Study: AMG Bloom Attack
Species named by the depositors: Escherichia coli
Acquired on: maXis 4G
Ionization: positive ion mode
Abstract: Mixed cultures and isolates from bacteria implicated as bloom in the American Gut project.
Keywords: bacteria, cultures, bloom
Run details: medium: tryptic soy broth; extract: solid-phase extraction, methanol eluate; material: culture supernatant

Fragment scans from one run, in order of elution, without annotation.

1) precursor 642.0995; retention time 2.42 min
short (≤ 10 %) | 212.0223 / 227.0337 / 355.0242 / 357.0400 / 396.0725 / 455.0380 / 640.1219
medium (10–40 %) | 115.0419 / 198.0484 / 226.0317 / 473.0627 / 525.0648 / 642.0992
tall (> 40 %) | 472.0594

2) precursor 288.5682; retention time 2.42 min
short (≤ 10 %) | 111.0307 / 138.0132 / 161.0469 / 252.0565
medium (10–40 %) | 86.0631 / 178.0656
tall (> 40 %) | 110.0286 / 116.0255 / 223.0699 / 251.0536

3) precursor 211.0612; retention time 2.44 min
short (≤ 10 %) | 98.0219 / 114.0461 / 127.0352 / 138.0736 / 139.0752 / 153.0056 / 154.0130 / 155.0919 / 184.0784 / 194.0389 / 195.0149
medium (10–40 %) | 86.0626 / 183.0777
tall (> 40 %) | 211.0612

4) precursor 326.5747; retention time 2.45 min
short (≤ 10 %) | 84.0105 / 191.0708
medium (10–40 %) | 86.0616 / 129.9976 / 147.0172 / 169.0658 / 197.0499 / 213.0746 / 227.0118 / 245.0343 / 310.0892
tall (> 40 %) | 185.0909 / 244.0316

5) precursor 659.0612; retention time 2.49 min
short (≤ 10 %) | 120.0299 / 169.0251 / 171.0400 / 268.0526 / 387.0760
medium (10–40 %) | 217.0417 / 246.0128 / 415.0589 / 490.0310 / 659.0615
tall (> 40 %) | 245.0103 / 489.0280

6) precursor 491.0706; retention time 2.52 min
short (≤ 10 %) | 263.0234 / 344.0309
medium (10–40 %) | 136.0156 / 230.0568 / 235.0410
tall (> 40 %) | 229.0542

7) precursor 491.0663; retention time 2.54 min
short (≤ 10 %) | 120.0262 / 154.0046 / 246.0229 / 263.0216 / 344.0275
medium (10–40 %) | 136.0139 / 230.0540 / 235.0390 / 245.0182
tall (> 40 %) | 229.0523

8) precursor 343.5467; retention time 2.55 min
short (≤ 10 %) | 127.0289 / 157.0367 / 197.0140
medium (10–40 %) | 86.0568 / 112.0353 / 120.0260 / 142.0326 / 156.0238 / 169.0317 / 186.0510 / 214.0323 / 230.0541 / 311.0433
tall (> 40 %) | 229.0506

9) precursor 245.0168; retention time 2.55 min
short (≤ 10 %) | 86.0566 / 98.0157 / 103.0061 / 130.9837 / 148.0084 / 152.9965 / 155.0067 / 172.0342 / 200.0152 / 217.0336 / 218.0348
medium (10–40 %) | 120.0253 / 154.0028
tall (> 40 %) | 245.0167

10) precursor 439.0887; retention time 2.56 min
short (≤ 10 %) | 98.0140 / 125.9966 / 184.0679 / 325.0812 / 327.0598
medium (10–40 %) | 116.0165 / 212.0494 / 229.0489 / 326.0573
tall (> 40 %) | 86.0561 / 183.0643 / 211.0466 / 324.0785 / 439.0881

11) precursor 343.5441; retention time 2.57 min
short (≤ 10 %) | 155.0090 / 183.0660 / 197.0124 / 311.0377
medium (10–40 %) | 86.0568 / 112.0345 / 116.0168 / 127.0275 / 142.0309 / 156.0212 / 169.0294 / 186.0495 / 214.0315
tall (> 40 %) | 229.0485

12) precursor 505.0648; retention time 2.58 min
short (≤ 10 %) | 86.0552
medium (10–40 %) | 136.0113 / 230.0495 / 249.0427
tall (> 40 %) | 229.0470

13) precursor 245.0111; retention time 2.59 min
short (≤ 10 %) | 103.0040 / 121.0254 / 152.9936 / 155.0029 / 172.0298
medium (10–40 %) | 98.0124 / 153.9992 / 217.0298
tall (> 40 %) | 120.0228 / 245.0110

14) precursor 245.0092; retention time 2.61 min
short (≤ 10 %) | 121.0253 / 152.9919 / 155.0014 / 172.0268 / 217.0276
medium (10–40 %) | 98.0116 / 153.9986
tall (> 40 %) | 120.0216 / 245.0092

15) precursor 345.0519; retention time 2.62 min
short (≤ 10 %) | 111.0198 / 165.9789 / 183.0586 / 217.0444 / 224.0499 / 230.0438 / 252.0286
medium (10–40 %) | 86.0542 / 116.0133 / 178.0462
tall (> 40 %) | 110.0170 / 223.0457 / 229.0427 / 251.0274

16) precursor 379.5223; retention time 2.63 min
medium (10–40 %) | 84.0026 / 183.0223 / 199.0092 / 229.0062
tall (> 40 %) | 102.0045 / 118.0282 / 120.0214 / 143.0474 / 171.0287 / 217.0270 / 226.9916 / 245.0082 / 268.0347 / 344.0130

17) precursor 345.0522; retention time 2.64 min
short (≤ 10 %) | 137.9974 / 165.9805 / 183.0596 / 217.0439 / 230.0467 / 234.0105
medium (10–40 %) | 86.0541 / 116.0136 / 178.0465 / 252.0293
tall (> 40 %) | 110.0169 / 223.0464 / 229.0430 / 251.0277

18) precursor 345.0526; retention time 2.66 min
short (≤ 10 %) | 137.9983 / 183.0616 / 217.0450 / 230.0481 / 234.0098 / 252.0289
medium (10–40 %) | 86.0537 / 165.9818 / 178.0465
tall (> 40 %) | 110.0170 / 116.0137 / 223.0466 / 229.0429 / 251.0275

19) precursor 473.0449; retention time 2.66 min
short (≤ 10 %) | 86.0540 / 473.0469
medium (10–40 %) | 120.0213 / 217.0276 / 230.0449 / 245.0090 / 376.0384
tall (> 40 %) | 229.0428

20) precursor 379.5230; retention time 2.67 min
medium (10–40 %) | 84.0030 / 171.0285 / 199.0118 / 229.0071 / 326.0108
tall (> 40 %) | 102.0046 / 118.0285 / 120.0211 / 143.0481 / 217.0272 / 226.9920 / 245.0085 / 268.0361 / 344.0150

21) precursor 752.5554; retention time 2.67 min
medium (10–40 %) | 199.0106 / 217.0275 / 226.0081 / 226.9926 / 229.0428 / 339.9951 / 453.0242 / 654.0459 / 748.9767 / 750.9985
tall (> 40 %) | 215.0342 / 344.0139 / 588.0161 / 653.0428

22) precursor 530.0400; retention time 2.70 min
short (≤ 10 %) | 120.0219 / 376.0401 / 399.0095
medium (10–40 %) | 127.0246 / 155.0059 / 230.0457 / 302.0031 / 530.0400
tall (> 40 %) | 229.0433

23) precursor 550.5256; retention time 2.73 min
short (≤ 10 %) | 127.0245 / 183.0609 / 212.9837 / 231.0049 / 245.0096 / 263.0113 / 366.0456
medium (10–40 %) | 136.0096 / 155.0061 / 217.0289 / 235.0292 / 337.0607 / 365.0414
tall (> 40 %) | 230.0019

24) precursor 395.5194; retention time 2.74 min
medium (10–40 %) | 86.0541 / 116.0146 / 144.0107 / 166.9931 / 202.9833 / 217.0286 / 228.9872 / 233.0148
tall (> 40 %) | 120.0230 / 136.0097 / 145.0063 / 216.9912 / 229.0419 / 260.9997

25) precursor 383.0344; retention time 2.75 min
short (≤ 10 %) | 119.0003 / 120.0206 / 211.0427 / 229.0456 / 247.0362 / 275.0150 / 323.0687 / 368.0684
medium (10–40 %) | 86.0544 / 134.0069 / 136.0195 / 255.0329 / 299.0026
tall (> 40 %) | 116.0140

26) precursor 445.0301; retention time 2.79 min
short (≤ 10 %) | 236.0347
medium (10–40 %) | 120.0226 / 127.0241 / 155.0062 / 217.0284 / 245.0097 / 263.0127 / 286.0386 / 384.0469 / 399.0109
tall (> 40 %) | 136.0094 / 229.0444 / 235.0314 / 383.0446

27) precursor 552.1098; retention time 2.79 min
short (≤ 10 %) | 116.0149 / 136.0099 / 325.0711 / 439.0786
medium (10–40 %) | 86.0545 / 183.0608 / 211.0421 / 230.0026 / 230.0479 / 324.0718 / 342.0742
tall (> 40 %) | 229.0448 / 552.1100

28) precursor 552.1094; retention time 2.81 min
short (≤ 10 %) | 116.0139 / 136.0098 / 230.0483 / 325.0735 / 365.0469
medium (10–40 %) | 86.0543 / 183.0612 / 211.0424 / 230.0028 / 324.0724 / 342.0750 / 439.0811
tall (> 40 %) | 229.0450 / 552.1122

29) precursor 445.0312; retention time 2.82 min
short (≤ 10 %) | 137.0134
medium (10–40 %) | 120.0226 / 127.0251 / 155.0066 / 217.0284 / 245.0105 / 263.0131 / 286.0385 / 384.0496 / 399.0121
tall (> 40 %) | 136.0097 / 229.0443 / 235.0308 / 383.0460

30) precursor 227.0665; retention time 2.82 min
short (≤ 10 %) | 87.0620 / 113.9876 / 146.0016 / 170.0318 / 181.0064 / 183.0114 / 183.0692 / 200.0881
medium (10–40 %) | 114.0381 / 154.0837 / 182.0669 / 199.0815
tall (> 40 %) | 86.0553 / 227.0654

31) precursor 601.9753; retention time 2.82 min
medium (10–40 %) | 120.0221 / 167.0012 / 218.0310 / 229.0440 / 263.0113 / 340.9740 / 361.0204 / 486.9674
tall (> 40 %) | 116.0150 / 217.0294 / 245.0112 / 339.9697 / 360.0192 / 458.9862

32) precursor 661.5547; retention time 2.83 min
short (≤ 10 %) | 120.0231 / 169.0520 / 171.0317 / 217.0284 / 229.0455 / 244.0110
medium (10–40 %) | 86.0546 / 199.0116 / 245.9992 / 298.0333 / 397.0547 / 496.0782 / 583.0438
tall (> 40 %) | 244.9958

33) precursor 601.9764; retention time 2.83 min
medium (10–40 %) | 120.0235 / 159.9732 / 167.0016 / 218.0307 / 229.0439 / 263.0140 / 361.0219 / 486.9694
tall (> 40 %) | 116.0145 / 217.0300 / 245.0107 / 339.9695 / 360.0198 / 458.9841

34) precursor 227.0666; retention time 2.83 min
short (≤ 10 %) | 89.0181 / 114.0354 / 183.0709 / 198.0223 / 199.0836
medium (10–40 %) | 154.0832 / 182.0686
tall (> 40 %) | 86.0552 / 227.0651

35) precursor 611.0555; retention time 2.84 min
short (≤ 10 %) | 217.0295
medium (10–40 %) | 86.0552 / 169.0526 / 173.9828 / 197.0336 / 199.0477 / 245.9990 / 259.0300 / 287.0128 / 296.0549 / 344.0177 / 395.0752 / 583.0441
tall (> 40 %) | 244.9962

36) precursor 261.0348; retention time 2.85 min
short (≤ 10 %) | 112.9797 / 114.0383 / 121.0255 / 234.0564
medium (10–40 %) | 86.0545 / 188.0536 / 216.0340 / 233.0538
tall (> 40 %) | 120.0227 / 261.0361

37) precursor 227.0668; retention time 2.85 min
short (≤ 10 %) | 87.0557 / 115.0378 / 155.0846 / 181.0071 / 182.0638 / 183.0702
medium (10–40 %) | 114.0375 / 154.0856 / 199.0869
tall (> 40 %) | 86.0542 / 227.0675

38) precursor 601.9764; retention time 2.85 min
medium (10–40 %) | 86.0552 / 120.0228 / 167.0002 / 229.0442 / 263.0161 / 340.9749 / 361.0204 / 486.9667
tall (> 40 %) | 116.0144 / 217.0290 / 245.0104 / 339.9700 / 360.0183 / 458.9862

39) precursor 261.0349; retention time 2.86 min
short (≤ 10 %) | 84.9996 / 87.0542 / 91.0119 / 103.0043 / 105.0181 / 121.0272 / 188.0532 / 216.0360 / 234.0563
medium (10–40 %) | 86.0549 / 233.0536
tall (> 40 %) | 120.0232 / 261.0345

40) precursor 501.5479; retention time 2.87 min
medium (10–40 %) | 120.0232 / 127.0257 / 155.0075 / 217.0300 / 245.0113 / 286.0404 / 384.0501 / 399.0122
tall (> 40 %) | 86.0554 / 136.0102 / 185.0767 / 213.0584 / 229.0452 / 383.0462

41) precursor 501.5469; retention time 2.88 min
medium (10–40 %) | 86.0547 / 127.0265 / 155.0074 / 217.0303 / 230.0493 / 245.0118 / 286.0406 / 384.0474 / 399.0147
tall (> 40 %) | 136.0102 / 185.0781 / 213.0588 / 229.0460 / 383.0463

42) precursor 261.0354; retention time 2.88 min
short (≤ 10 %) | 91.0113 / 106.9932 / 120.0022 / 129.0086 / 136.0084 / 146.0228 / 172.0312
medium (10–40 %) | 86.0542 / 114.0357 / 188.0555 / 216.0379 / 233.0528
tall (> 40 %) | 120.0233 / 261.0334

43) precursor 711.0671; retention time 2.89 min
medium (10–40 %) | 86.0553 / 120.0232 / 169.0526 / 197.0341 / 199.0133 / 226.9941 / 229.0097 / 298.0347 / 342.0202 / 345.0199 / 397.0556 / 496.0776 / 583.0463
tall (> 40 %) | 344.0181

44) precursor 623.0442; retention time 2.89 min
short (≤ 10 %) | 120.0238 / 167.0014 / 492.0082 / 607.0274
medium (10–40 %) | 212.0018 / 230.0486 / 281.0156 / 308.9985 / 395.0046 / 440.0414 / 606.0267
tall (> 40 %) | 229.0457

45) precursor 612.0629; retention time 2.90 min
medium (10–40 %) | 120.0237 / 169.0517 / 171.0669 / 226.9946 / 229.0455 / 230.0048 / 259.0320 / 298.0700 / 583.0426
tall (> 40 %) | 173.9833 / 199.0499 / 244.9978 / 287.0144 / 344.0185

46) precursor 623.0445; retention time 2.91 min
short (≤ 10 %) | 120.0236 / 217.0317 / 230.0459 / 308.9973 / 344.0209 / 377.9871 / 440.0383 / 607.0275
medium (10–40 %) | 86.0554 / 212.0021 / 281.0168 / 395.0041 / 606.0256
tall (> 40 %) | 229.0463

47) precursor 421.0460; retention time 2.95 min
short (≤ 10 %) | 86.0536 / 152.0519 / 169.0546 / 216.0424
medium (10–40 %) | 179.0339 / 208.0166
tall (> 40 %) | 151.0508 / 207.0138 / 215.0374

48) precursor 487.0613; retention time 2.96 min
short (≤ 10 %) | 105.0204 / 120.0250 / 189.0565 / 274.0326
medium (10–40 %) | 216.0399 / 229.0287 / 245.0497 / 375.0342
tall (> 40 %) | 132.0175 / 188.0543 / 215.0374 / 273.0313 / 374.0295 / 487.0610

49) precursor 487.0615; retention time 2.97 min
short (≤ 10 %) | 146.0274 / 189.0579 / 274.0324
medium (10–40 %) | 216.0397 / 229.0252 / 229.0451 / 245.0504 / 273.0284 / 375.0360
tall (> 40 %) | 132.0184 / 188.0546 / 215.0370 / 374.0312 / 487.0623

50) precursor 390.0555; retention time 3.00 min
short (≤ 10 %) | 118.0117 / 118.0310 / 130.0044 / 133.0212
medium (10–40 %) | 105.0194 / 120.0252 / 189.0566 / 245.0497 / 273.0323 / 278.0222
tall (> 40 %) | 132.0182 / 188.0545 / 277.0242 / 390.0551

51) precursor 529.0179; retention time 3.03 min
short (≤ 10 %) | 228.0138
medium (10–40 %) | 130.0034 / 229.0469 / 255.9959 / 283.9775 / 379.9808
tall (> 40 %) | 227.0112 / 254.9930 / 282.9748

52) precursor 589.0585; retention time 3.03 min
short (≤ 10 %) | 86.0561 / 151.9626 / 244.9997 / 318.9945 / 346.9762
medium (10–40 %) | 150.9795 / 162.9742 / 183.9885 / 219.0104 / 229.0468 / 236.0292 / 264.0113 / 327.0553
tall (> 40 %) | 326.0533

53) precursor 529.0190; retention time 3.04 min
short (≤ 10 %) | 86.0569 / 127.0272 / 157.9855 / 283.9773 / 302.0056
medium (10–40 %) | 228.0166 / 229.0456 / 255.9969 / 379.9840
tall (> 40 %) | 130.0034 / 227.0110 / 254.9931 / 282.9747

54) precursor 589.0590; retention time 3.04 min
short (≤ 10 %) | 86.0568 / 237.0275 / 244.9989 / 318.9943
medium (10–40 %) | 150.9780 / 162.9728 / 219.0096 / 229.0479 / 236.0288 / 264.0101 / 327.0565 / 346.9784
tall (> 40 %) | 183.9890 / 326.0543

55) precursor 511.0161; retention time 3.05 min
short (≤ 10 %) | 86.0563 / 120.0234 / 171.0691 / 228.0156 / 283.9792 / 379.9828
medium (10–40 %) | 130.0035 / 229.0488 / 244.9974 / 255.9939
tall (> 40 %) | 227.0123 / 254.9941 / 282.9751

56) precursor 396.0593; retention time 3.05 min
medium (10–40 %) | 86.0545 / 154.0137 / 185.0187 / 194.9999 / 213.0222 / 222.9816 / 223.0391 / 230.0530 / 325.0501 / 326.0550 / 394.0520
tall (> 40 %) | 212.0183 / 229.0475 / 353.0323

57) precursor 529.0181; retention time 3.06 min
short (≤ 10 %) | 157.9828 / 230.0506 / 255.9929 / 302.0159
medium (10–40 %) | 127.0278 / 130.0032 / 228.0147 / 267.0076 / 283.9792 / 379.9849
tall (> 40 %) | 227.0114 / 229.0463 / 254.9941 / 282.9747

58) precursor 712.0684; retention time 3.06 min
medium (10–40 %) | 159.9760 / 177.9763 / 228.0046 / 229.0094 / 229.0480 / 246.0073 / 274.9908 / 326.0544 / 344.0213 / 359.0464 / 388.0261 / 712.0685
tall (> 40 %) | 273.9913 / 387.0219

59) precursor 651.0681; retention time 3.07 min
short (≤ 10 %) | 129.9880 / 183.0648 / 184.0471 / 215.0408 / 229.0471 / 230.0061 / 408.0600
medium (10–40 %) | 147.0076 / 245.0173 / 309.0363
tall (> 40 %) | 244.0154

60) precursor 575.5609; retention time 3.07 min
medium (10–40 %) | 225.0587 / 226.9974 / 230.0089 / 474.5313
tall (> 40 %) | 86.0562 / 116.0149 / 120.0244 / 195.0203 / 197.0726 / 217.0314 / 229.0479 / 245.0103 / 342.0202 / 344.0159
